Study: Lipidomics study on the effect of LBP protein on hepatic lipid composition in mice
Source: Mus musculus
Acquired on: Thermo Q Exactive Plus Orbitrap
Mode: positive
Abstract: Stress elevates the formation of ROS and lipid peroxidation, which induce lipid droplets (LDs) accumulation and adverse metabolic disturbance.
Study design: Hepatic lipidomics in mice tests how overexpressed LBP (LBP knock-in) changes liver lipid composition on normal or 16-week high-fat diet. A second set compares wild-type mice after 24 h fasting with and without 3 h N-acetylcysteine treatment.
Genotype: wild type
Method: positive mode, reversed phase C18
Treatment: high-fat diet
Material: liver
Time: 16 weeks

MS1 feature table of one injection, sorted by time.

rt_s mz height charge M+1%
590 228.270 8.0e4 - -
590 298.275 5.2e4 - -
590 283.155 4.7e4 - -
592 794.570 5.1e5 1 51
592 341.270 9.4e4 - -
592 360.276 4.6e4 - -
593 629.554 8.3e5 1 42
593 832.587 7.2e5 1 59
593 911.567 6.4e5 1 49
593 208.899 4.3e5 - -
593 889.584 4.2e5 1 57
593 976.537 3.1e5 1 50
593 954.554 2.8e5 1 55
593 933.549 2.3e5 - -
593 835.533 2.1e5 - -
593 934.536 2.1e5 - -
593 744.549 1.5e5 - -
593 265.217 1.4e5 - -
593 214.144 1.3e5 - -
593 328.322 1.0e5 - -
593 754.623 8.5e4 - -
593 302.234 7.6e4 - -
593 331.003 7.6e4 - -
593 233.227 6.9e4 - -
593 203.092 6.7e4 - -
593 610.544 6.3e4 - -
593 219.139 6.1e4 - -
593 273.186 6.1e4 - -
593 302.307 6.0e4 - -
593 343.156 5.0e4 - -
593 202.108 4.9e4 - -
593 277.181 4.7e4 - -
595 860.621 8.6e5 1 62
595 208.648 7.8e5 2 14
595 208.654 4.2e5 - -
595 857.088 4.0e5 - -
595 893.654 3.9e5 1 49
595 918.557 3.0e5 1 61
595 992.561 2.9e5 1 65
595 914.543 2.5e5 1 73
595 941.564 2.4e5 - -
595 436.779 2.3e5 - -
595 878.642 2.3e5 - -
595 892.657 2.2e5 - -
595 208.905 2.2e5 - -
595 986.545 2.2e5 - -
595 882.601 1.7e5 - -
595 570.460 1.3e5 - -
595 556.444 1.2e5 - -
595 357.301 1.0e5 - -
595 380.215 9.9e4 - -
595 1054.533 9.0e4 - -
595 327.218 8.9e4 - -
595 399.349 8.8e4 - -
595 225.150 8.7e4 - -
595 323.223 7.6e4 - -
595 532.423 7.1e4 - -
595 209.082 6.8e4 - -
595 416.375 6.2e4 - -
595 249.150 5.7e4 - -
596 792.557 6.5e5 1 50
596 798.604 2.8e5 - -
596 759.226 1.2e5 - -
596 230.140 1.2e5 - -
596 280.098 9.4e4 - -
596 263.165 8.6e4 - -
596 234.135 6.7e4 - -
596 298.879 5.0e4 - -
597 746.514 6.2e5 1 47
597 637.484 3.8e5 1 47
597 632.529 3.0e5 1 41
597 768.497 2.6e5 1 41
597 653.458 1.6e5 1 55
597 301.142 1.5e5 - -
597 316.249 5.7e4 - -
597 265.145 5.6e4 - -
597 237.113 5.3e4 - -
599 754.542 8.7e5 1 51
599 768.557 7.4e5 - -
599 744.594 3.1e5 1 50
599 776.524 2.5e5 1 48
599 220.936 2.3e5 - -
599 790.537 2.1e5 1 40
599 304.896 1.9e5 - -
599 798.506 9.2e4 - -
599 213.150 6.0e4 - -
599 312.890 4.9e4 - -
600 682.545 5.8e5 1 49
600 750.546 5.1e5 1 46
600 288.923 5.0e5 - -
600 703.474 3.4e5 1 49
600 226.953 3.3e5 - -
600 710.577 1.0e5 - -
600 366.867 8.3e4 - -
600 278.894 7.5e4 - -
600 522.600 7.2e4 - -
600 216.924 6.8e4 - -
600 794.512 6.2e4 - -
600 345.899 5.7e4 - -
601 413.268 2.0e5 - -
601 295.958 1.1e5 - -
601 884.546 9.2e4 - -
601 362.867 5.0e4 - -
603 840.579 7.4e5 1 46
603 998.294 6.4e5 1 96
603 862.561 2.0e5 1 54
603 770.610 1.8e5 - -
603 366.199 5.8e4 - -
603 327.080 5.3e4 - -
603 411.312 4.7e4 - -
603 434.855 4.6e4 - -
604 772.528 5.5e5 1 47
604 764.575 2.9e5 - -
604 818.526 2.0e5 - -
604 876.507 1.9e5 - -
604 892.529 1.9e5 - -
604 295.264 7.9e4 - -
604 211.170 6.3e4 - -
604 711.578 5.1e4 - -
606 882.611 2.4e5 - -
606 605.554 2.4e5 - -
606 887.565 2.3e5 - -
606 814.514 1.7e5 - -
606 609.456 1.5e5 - -
606 909.550 1.3e5 - -
606 686.444 9.0e4 - -
606 500.397 7.1e4 - -
607 297.207 8.8e4 - -
607 497.459 7.8e4 - -
607 513.845 7.5e4 - -
608 798.604 8.4e5 1 41
608 918.546 6.2e5 - -
608 770.063 3.7e5 2 48
608 538.166 2.8e5 - -
608 814.561 2.1e5 - -
608 253.254 1.7e5 - -
609 840.529 8.2e5 1 49
609 819.637 7.5e5 - -
609 902.519 6.1e5 - -
609 867.548 6.1e5 - -
609 399.771 5.1e5 - -
609 928.499 4.5e5 - -
609 881.542 3.9e5 - -
609 818.640 3.8e5 - -
609 847.550 3.0e5 - -
611 804.626 7.8e5 - -
611 780.637 6.3e5 1 49
611 860.511 6.3e5 1 80
611 932.627 5.9e5 - -
611 912.528 4.1e5 1 64
611 828.556 2.8e5 - -
612 301.541 4.9e5 - -
612 894.555 3.5e5 - -
613 301.549 6.6e5 - -
613 1442.878 4.5e5 - -
613 838.565 3.1e5 - -
615 869.655 4.7e5 - -
615 208.144 4.2e5 - -
616 820.585 8.7e5 2 62
616 858.602 8.0e5 - -
616 824.559 5.7e5 - -
616 890.545 4.4e5 - -
616 917.559 4.4e5 - -
616 930.553 3.9e5 - -
616 235.207 3.2e5 - -
616 968.563 3.1e5 - -
617 1474.904 3.0e5 - -
619 215.129 1.5e5 - -
619 605.554 1.4e5 - -
619 882.765 1.4e5 - -
619 237.186 1.4e5 - -
620 582.512 2.5e5 - -
620 588.475 2.2e5 - -
620 540.450 8.6e4 - -
620 264.241 7.1e4 - -
621 288.923 4.3e5 - -
621 226.953 3.0e5 - -
621 304.896 1.8e5 - -
621 758.225 1.8e5 - -
621 301.142 1.3e5 - -
621 209.155 9.8e4 - -
621 328.322 9.0e4 - -
621 610.544 8.1e4 - -
623 538.522 6.8e5 1 41
623 679.474 5.6e5 - -
623 520.512 4.1e5 - -
623 687.580 1.2e5 - -
623 512.418 1.1e5 - -
623 533.457 1.0e5 - -
623 327.218 9.1e4 - -
623 307.191 8.2e4 - -
623 496.423 7.7e4 - -
624 284.296 9.9e4 - -
625 830.642 6.6e5 1 53
625 845.654 5.9e5 1 51
625 886.530 5.2e5 1 75
625 874.066 3.4e5 - -
625 958.480 2.6e5 - -
625 842.582 2.1e5 - -
625 342.310 1.7e5 - -
